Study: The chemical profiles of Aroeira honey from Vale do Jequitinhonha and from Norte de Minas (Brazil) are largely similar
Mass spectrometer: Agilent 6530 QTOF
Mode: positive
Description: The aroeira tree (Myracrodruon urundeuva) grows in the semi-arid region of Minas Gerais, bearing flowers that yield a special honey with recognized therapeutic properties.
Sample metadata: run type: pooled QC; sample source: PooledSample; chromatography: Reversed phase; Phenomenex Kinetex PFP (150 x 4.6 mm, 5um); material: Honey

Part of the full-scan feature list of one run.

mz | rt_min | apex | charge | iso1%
143.059 | 6.62 | 1.6e3 | - | -
544.110 | 6.62 | 1.2e3 | - | -
529.152 | 6.63 | 2.6e3 | 1 | 31
553.148 | 6.63 | 1.8e3 | 1 | 53
331.095 | 6.63 | 1.4e3 | - | -
279.160 | 6.63 | 1.3e3 | - | -
387.164 | 6.63 | 1.3e3 | - | -
205.036 | 6.63 | 1.2e3 | - | -
520.204 | 6.64 | 4.2e3 | 1 | 42
332.111 | 6.64 | 4.0e3 | 1 | 31
528.144 | 6.64 | 2.6e3 | - | -
701.215 | 6.64 | 2.3e3 | - | -
385.084 | 6.64 | 2.3e3 | - | -
518.213 | 6.64 | 2.2e3 | - | -
391.095 | 6.64 | 2.2e3 | - | -
117.057 | 6.64 | 2.0e3 | - | -
517.180 | 6.64 | 1.9e3 | - | -
499.167 | 6.64 | 1.6e3 | - | -
250.040 | 6.64 | 1.6e3 | - | -
572.137 | 6.64 | 1.5e3 | - | -
101.039 | 6.64 | 1.4e3 | - | -
679.232 | 6.64 | 1.3e3 | - | -
677.242 | 6.64 | 1.2e3 | - | -
1104.245 | 6.64 | 1.2e3 | 1 | 53
174.092 | 6.64 | 1.2e3 | - | -
257.980 | 6.64 | 1.2e3 | - | -
542.187 | 6.64 | 1.1e3 | - | -
569.116 | 6.64 | 1.1e3 | - | -
547.140 | 6.64 | 1.1e3 | 1 | 45
188.069 | 6.64 | 4.5e3 | - | -
255.983 | 6.64 | 3.2e3 | - | -
353.133 | 6.64 | 2.9e3 | 1 | 36
515.187 | 6.64 | 2.1e3 | - | -
467.086 | 6.64 | 1.6e3 | - | -
234.061 | 6.64 | 1.5e3 | - | -
230.078 | 6.64 | 1.4e3 | - | -
407.067 | 6.64 | 1.4e3 | - | -
626.114 | 6.64 | 1.3e3 | - | -
310.078 | 6.64 | 1.3e3 | - | -
542.182 | 6.64 | 1.2e3 | - | -
